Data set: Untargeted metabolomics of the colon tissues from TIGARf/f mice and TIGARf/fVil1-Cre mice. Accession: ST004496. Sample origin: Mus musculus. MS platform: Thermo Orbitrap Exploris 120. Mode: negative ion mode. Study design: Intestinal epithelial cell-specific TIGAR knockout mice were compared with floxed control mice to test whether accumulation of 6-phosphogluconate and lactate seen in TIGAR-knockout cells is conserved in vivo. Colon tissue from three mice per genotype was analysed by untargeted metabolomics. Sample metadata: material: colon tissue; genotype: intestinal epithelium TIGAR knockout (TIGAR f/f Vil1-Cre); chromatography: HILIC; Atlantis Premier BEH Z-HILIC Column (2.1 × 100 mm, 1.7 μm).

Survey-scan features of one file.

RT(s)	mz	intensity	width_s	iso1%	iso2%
12	146.9660	4.7e6	20	-	-
21	473.2822	2.5e8	2	31	5
21	374.2444	3.1e7	2	22	2
21	281.1581	1.8e7	2	18	5
21	543.2962	1.4e7	1	34	7
21	848.5345	8.4e6	1	55	17
21	437.2905	7.7e6	1	38	24
21	489.2772	5.2e6	2	32	6
21	558.2600	4.5e6	2	31	-
21	413.2904	4.4e6	1	19	-
21	205.1598	1.6e7	2	13	-
21	221.1547	9.0e6	2	-	-
21	233.1547	8.7e6	2	16	-
21	359.2949	5.9e6	2	32	-
21	331.2643	1.4e8	3	24	3
21	309.2799	2.1e7	2	22	-
21	357.2793	9.9e6	2	23	-
21	333.2799	7.6e6	2	28	-
21	363.2510	6.0e6	6	-	-
21	355.2637	5.3e6	2	-	-
22	329.2486	9.8e7	3	25	2
22	283.2642	7.6e7	3	21	3
22	223.0284	1.5e7	2	6	9
22	412.2100	5.3e6	3	33	-
22	281.2486	7.2e8	3	22	4
22	327.2330	2.9e8	3	23	3
22	305.2486	2.5e8	3	24	2
22	307.2642	3.1e7	3	21	-
22	259.2431	8.7e6	3	17	-
22	339.1993	8.5e6	2	-	-
22	269.2487	5.2e6	4	-	-
22	385.2354	5.2e6	5	-	-
22	293.1792	4.2e6	2	-	-
23	303.2330	7.4e8	3	22	3
23	325.1844	2.1e7	3	23	-
23	155.0270	7.0e6	2	-	-
23	295.2642	4.0e6	3	-	-
23	279.2330	5.6e8	4	19	2
23	255.2329	5.0e8	4	17	1
23	202.0788	3.1e7	3	15	-
23	265.1479	2.4e7	2	15	-
23	311.1687	2.0e7	2	15	-
23	301.2174	1.6e7	4	24	-
23	203.0866	1.3e7	4	-	-
23	201.0709	5.7e6	2	-	-
23	297.1133	5.4e6	2	-	-
23	267.2330	1.1e7	3	19	-
24	253.2173	1.7e8	3	16	3
24	277.2173	3.8e7	3	23	10
24	241.2173	1.3e7	3	18	-
24	307.1915	3.7e7	2	22	-
24	289.1809	1.3e7	2	18	-
24	297.1530	8.1e6	2	20	-
24	165.0409	4.9e6	1	-	-
24	251.2017	4.3e6	3	-	-
24	227.2016	4.9e7	2	15	-
25	199.1703	1.0e7	1	-	-
25	321.2435	5.4e6	4	25	-
25	213.1860	3.9e6	2	-	-
25	319.2279	2.7e7	3	19	2
25	171.1391	1.4e7	2	13	-
25	225.1860	1.0e7	2	19	-
25	337.2360	4.8e6	5	21	-
25	234.9837	4.7e6	1	-	-
25	297.2435	1.7e7	3	19	-
25	223.1703	7.8e6	2	17	-
25	299.2592	6.6e6	3	-	-
25	361.2354	4.0e6	5	-	-
26	295.2279	2.3e7	3	23	-
26	199.1703	1.6e7	1	15	-
26	269.2122	1.5e7	3	19	-
26	453.3007	6.2e6	3	36	-
26	293.2122	5.1e6	2	24	-
26	377.0695	1.6e7	2	18	4
26	185.1547	6.2e6	1	-	-
26	121.0295	3.9e6	2	-	-
27	279.1966	2.2e7	3	21	-
27	271.2279	1.7e7	3	16	-
27	185.1547	6.7e6	1	10	-
27	375.2899	4.6e6	4	27	-
27	249.1531	3.8e6	2	-	-
27	456.3197	4.5e6	4	16	-
28	455.3163	1.4e7	4	-	-
28	171.1391	1.4e7	1	11	-
28	241.0731	1.2e7	2	12	-
28	118.9926	1.1e7	1	-	-
28	162.9824	4.1e6	1	-	-
28	321.0439	1.7e7	2	15	5
28	313.2385	4.9e6	4	20	-
28	293.1759	1.1e7	2	17	-
28	236.1054	4.6e6	2	14	-
28	241.1809	4.1e6	3	13	-
29	457.3320	6.4e6	3	33	6
29	157.1234	5.1e7	2	10	-
29	265.1445	7.4e6	1	17	-
29	414.2129	6.5e6	2	26	-
29	239.1653	4.7e6	2	16	-
30	333.2072	2.1e7	3	24	-
30	285.2071	4.4e6	2	18	-
30	582.3777	5.4e7	3	31	6
30	269.1395	4.0e6	2	13	-
30	215.1653	3.8e6	2	12	-
30	580.3621	2.9e7	3	33	-
30	528.2731	1.7e7	2	27	6
30	143.1078	8.0e6	1	9	-
30	213.1496	6.2e6	2	-	-
30	552.2731	5.5e6	2	35	-
30	555.2728	4.9e6	2	28	-
30	508.3407	4.1e6	3	36	-
30	483.2726	1.7e7	2	26	5
30	389.2692	8.5e6	2	27	12
30	509.2884	6.3e6	2	26	4
30	602.3463	4.7e6	2	32	-
30	507.2727	4.5e6	2	32	-
30	471.3114	4.3e6	3	35	-
31	554.3463	2.8e8	2	28	5
31	478.2936	4.6e7	2	24	4
31	480.3093	4.4e7	2	24	5
31	351.2171	3.5e7	2	19	2
31	436.2830	3.3e7	2	20	3
31	578.3463	2.0e7	2	29	-
31	462.2987	1.9e7	2	30	5
31	537.3309	1.6e7	3	29	6
31	315.1966	1.4e7	1	28	-
31	886.6177	1.3e7	1	48	16
31	329.2334	1.2e7	2	16	-
31	209.1547	1.2e7	1	16	-
31	524.2784	1.1e7	2	27	-
31	552.3306	8.9e6	2	29	-
31	353.2327	7.9e6	2	23	-
31	253.1445	6.1e6	1	-	-
31	327.2178	5.5e6	2	18	-
31	540.3305	5.4e6	2	30	-
31	464.3143	5.1e6	2	17	-
31	360.1956	4.7e6	1	-	-
31	233.1183	4.1e6	2	-	-
31	206.0856	3.9e6	1	-	-
31	391.2848	1.5e8	2	28	3
31	452.2779	4.4e7	2	22	3
31	500.2780	2.4e7	2	30	3
31	242.1762	1.4e7	1	13	-
31	221.0819	1.4e7	1	12	-
31	331.2491	9.6e6	1	21	-
31	476.2780	9.6e6	2	28	-
31	173.0078	8.4e6	1	-	-
31	450.2622	6.7e6	2	23	-
31	285.1261	6.6e6	1	-	-
31	329.1905	6.1e6	1	17	-
31	526.3149	5.8e6	2	26	66
31	369.2276	4.9e6	1	19	-
31	134.0472	4.2e6	1	-	-
31	524.2989	8.0e6	2	25	23
32	188.0387	1.3e7	2	8	5
32	172.9914	1.3e7	2	6	5
34	112.9856	7.1e6	2	-	-
34	188.9863	2.1e7	1	11	8
35	188.9863	3.6e7	1	7	5
45	111.0200	5.6e6	1	8	-
46	111.0200	2.6e7	1	2	-
48	111.0200	5.4e7	4	4	-
52	111.0200	2.4e7	1	-	-
52	111.0201	1.9e7	1	-	-
55	407.2799	4.2e6	30	26	-
62	183.0663	2.0e7	5	0	1
65	134.0473	5.7e6	1	-	-
67	134.0472	2.3e7	4	6	-
67	131.0714	4.0e6	5	7	-
77	147.0299	6.1e6	5	6	-
78	111.0200	3.9e6	2	-	-
78	110.0248	4.5e6	2	-	-
79	126.9050	6.6e6	2	-	-
79	135.0312	3.6e7	1	4	-
81	243.0622	9.1e7	8	10	-
81	306.0580	9.6e6	8	12	2
81	279.0390	8.7e6	9	11	33
81	111.0200	4.6e6	5	6	-
81	200.0564	1.3e7	8	-	-
81	194.0129	9.9e6	9	-	-
81	110.0248	4.8e6	2	7	5
82	135.0313	6.1e7	3	-	-
83	136.0346	4.1e6	1	5	-
83	401.0823	3.9e6	7	-	-
84	111.0201	3.9e6	2	-	-
84	110.0248	3.8e6	1	-	-
84	487.1316	3.8e6	8	21	-
84	135.0313	8.0e7	2	-	-
86	135.0313	6.6e7	2	-	-
86	293.0519	6.1e6	5	11	-
86	110.9759	4.0e6	3	-	-
89	117.0559	3.8e6	3	-	-
91	117.0558	4.2e6	6	6	1
93	209.9490	1.1e8	4	0	14
93	210.9498	1.4e7	4	16	2
94	243.8993	1.1e7	3	-	-
94	198.9043	4.9e6	3	-	-
94	245.8948	4.2e6	4	-	-
94	244.8971	4.0e6	3	6	4
98	72.9931	6.4e6	4	-	-
100	72.9931	5.0e6	1	-	-
101	72.9931	3.8e6	2	-	-
